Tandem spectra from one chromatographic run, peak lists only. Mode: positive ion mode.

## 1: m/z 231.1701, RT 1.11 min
86.0946,12
132.1033,13
147.0000,7
155.9809,10
175.0164,9
185.1608,10
192.0440,15
194.0809,8
194.1263,11
203.1783,8
223.0107,10
229.1633,14
231.1666,100

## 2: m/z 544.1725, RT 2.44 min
96.0588,11
123.0428,9
138.0910,69
163.0842,11
206.0763,9
231.1227,9
246.0952,9
288.0288,12
305.0576,15
324.0905,9
341.0630,9
378.2011,12
385.0814,30
386.0884,15
390.0565,14
402.8321,9
403.0944,100
404.1022,13
406.2856,10
407.0895,42
476.1954,9
498.4959,11

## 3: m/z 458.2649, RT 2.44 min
86.0982,10
120.0788,23
122.0244,12
139.9400,11
145.0267,14
147.0412,18
185.0878,12
206.1240,44
215.1367,10
222.1100,32
249.0755,12
261.0962,11
263.0615,12
264.0965,12
279.1971,16
292.0553,12
294.2144,22
296.1255,13
358.9732,12
374.6960,12
425.1299,25
458.2669,100

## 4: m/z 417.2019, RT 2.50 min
123.0444,69
124.0471,6
165.0523,13
236.1289,67
253.1555,100
254.1562,14
417.1989,65

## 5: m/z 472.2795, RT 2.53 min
87.0601,2
107.0517,4
137.0592,9
181.1065,2
187.1462,2
205.1337,3
206.1167,15
230.1167,2
235.1494,4
236.1285,6
237.1308,2
253.1501,3
276.2065,7
294.2124,6
306.2106,2
324.2278,4
348.1172,2
401.2065,3
455.2577,10
456.2682,2
457.2591,2
472.2807,100

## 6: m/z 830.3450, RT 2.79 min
124.0758,9
138.0910,4
180.1020,100
181.1013,10
301.1460,5
303.1681,39
304.1712,15
403.0878,7
528.1797,9

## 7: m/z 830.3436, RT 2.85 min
120.0818,5
124.0753,15
138.0922,8
180.1017,100
181.1055,18
301.1525,4
303.1703,74
304.1754,12
385.0823,8
403.0950,14
528.1773,21

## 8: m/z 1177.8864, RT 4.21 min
215.1811,7
339.2693,8
355.2617,5
357.2784,100
358.2812,24
359.2836,4
375.2867,5
785.5947,24
786.5986,9

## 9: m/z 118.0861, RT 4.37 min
103.5215,10
118.0857,100

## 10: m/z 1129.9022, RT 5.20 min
95.0850,5
135.1156,7
181.1205,4
195.1364,11
209.1528,7
263.1977,6
341.2860,10
359.2942,100
360.2999,16
735.5896,4
753.5998,9

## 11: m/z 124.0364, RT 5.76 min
114.9676,5
124.0340,100

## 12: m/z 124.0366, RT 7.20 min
123.0610,9
123.0787,11
124.0355,11
124.0863,100

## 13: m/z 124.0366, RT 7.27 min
82.0519,26
115.9650,10
124.0352,100

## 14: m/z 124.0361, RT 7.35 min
123.0773,13
124.0366,25
124.0876,100

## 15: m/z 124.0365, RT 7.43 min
123.0705,3
123.9044,3
124.0345,45
124.0871,100

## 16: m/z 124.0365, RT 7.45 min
123.0777,11
123.9580,3
124.0377,21
124.0872,100

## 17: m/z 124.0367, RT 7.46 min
97.0095,14
124.0356,100

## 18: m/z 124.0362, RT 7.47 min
124.0353,22
124.0857,100
124.1055,15
124.1410,3

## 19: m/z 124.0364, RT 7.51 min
83.0581,22
107.0601,58
124.0353,100

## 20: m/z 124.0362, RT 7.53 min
79.0536,21
98.0043,25
124.0377,100

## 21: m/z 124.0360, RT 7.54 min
83.0555,100
117.9452,54
124.0379,85

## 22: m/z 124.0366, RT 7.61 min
94.0653,32
112.0411,62
124.0355,100

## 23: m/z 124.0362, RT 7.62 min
83.1621,26
83.3197,52
124.0398,100

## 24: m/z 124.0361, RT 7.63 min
83.0614,37
124.0360,100

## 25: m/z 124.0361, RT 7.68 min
83.0600,16
124.0384,100

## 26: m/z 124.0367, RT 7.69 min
97.0008,75
107.0597,39
124.0393,100

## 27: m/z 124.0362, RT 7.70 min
94.0218,45
115.9650,22
124.0350,100

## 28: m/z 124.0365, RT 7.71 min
83.0594,35
115.9634,46
124.0355,100

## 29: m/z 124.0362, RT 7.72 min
123.1204,5
124.0364,24
124.0855,100

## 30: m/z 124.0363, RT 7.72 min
123.0928,17
124.0361,16
124.0871,100

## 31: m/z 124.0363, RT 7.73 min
115.9595,15
124.0369,100

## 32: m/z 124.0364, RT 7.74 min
123.0775,9
124.0385,33
124.0878,100

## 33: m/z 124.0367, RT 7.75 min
84.0459,43
96.0578,33
124.0350,100

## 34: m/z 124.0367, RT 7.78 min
97.0738,49
124.0380,100

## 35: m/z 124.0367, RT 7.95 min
83.0609,24
124.0347,100

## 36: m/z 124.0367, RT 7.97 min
123.0512,9
123.0932,13
123.1221,5
124.0375,26
124.0876,100

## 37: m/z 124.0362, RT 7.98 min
83.0594,25
124.0335,100

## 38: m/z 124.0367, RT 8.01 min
83.0616,20
124.0358,100

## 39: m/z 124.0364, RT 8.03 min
83.0610,30
124.0392,100

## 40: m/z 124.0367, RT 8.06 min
123.0906,13
124.0345,11
124.0858,100

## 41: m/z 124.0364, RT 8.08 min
81.0792,55
124.0357,100

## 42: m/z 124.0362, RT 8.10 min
83.0597,24
124.0349,100

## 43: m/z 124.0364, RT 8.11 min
98.0624,54
109.0105,57
124.0366,100

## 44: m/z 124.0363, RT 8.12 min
123.0551,12
123.0915,5
123.9734,8
124.0373,44
124.0869,100

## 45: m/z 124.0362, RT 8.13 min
82.0732,19
84.0643,24
124.0360,100

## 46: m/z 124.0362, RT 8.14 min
107.0590,35
124.0348,100

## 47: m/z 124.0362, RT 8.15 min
83.0604,22
95.0842,18
124.0356,100

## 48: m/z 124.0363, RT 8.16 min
83.0601,64
124.0353,100

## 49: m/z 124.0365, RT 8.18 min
83.0604,14
124.0368,100

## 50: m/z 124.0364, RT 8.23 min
83.0614,21
107.0641,23
122.0914,13
124.0376,100

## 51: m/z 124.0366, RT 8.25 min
100.0760,41
124.0356,100

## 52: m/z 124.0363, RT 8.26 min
83.0601,20
124.0370,100

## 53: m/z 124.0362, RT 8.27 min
123.1196,6
123.9667,4
124.0382,23
124.0856,100

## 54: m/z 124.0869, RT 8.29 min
107.0613,4
124.0875,100

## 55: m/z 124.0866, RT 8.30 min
123.0908,6
124.0375,11
124.0866,100
124.2534,3

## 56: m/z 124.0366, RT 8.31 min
83.0623,24
124.0393,100

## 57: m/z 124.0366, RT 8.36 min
83.0597,100
105.9556,48
124.0376,90

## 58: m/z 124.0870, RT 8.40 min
83.0617,3
124.0871,100

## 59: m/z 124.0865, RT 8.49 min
84.0405,6
124.0855,100

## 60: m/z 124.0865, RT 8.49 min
83.0591,3
124.0866,100

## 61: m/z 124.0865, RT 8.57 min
107.0662,6
124.0857,100

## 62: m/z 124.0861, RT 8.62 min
83.0563,2
124.0858,100

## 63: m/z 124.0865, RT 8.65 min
83.0611,3
124.0873,100

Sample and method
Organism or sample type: Homo sapiens
Instrument: maXis
Study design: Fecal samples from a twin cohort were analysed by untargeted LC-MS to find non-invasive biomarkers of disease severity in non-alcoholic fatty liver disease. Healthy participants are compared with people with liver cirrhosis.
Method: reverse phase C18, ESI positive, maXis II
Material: feces
Clinical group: liver cirrhosis
Extract: methanol-water (1:1)
Title: twin study
Repository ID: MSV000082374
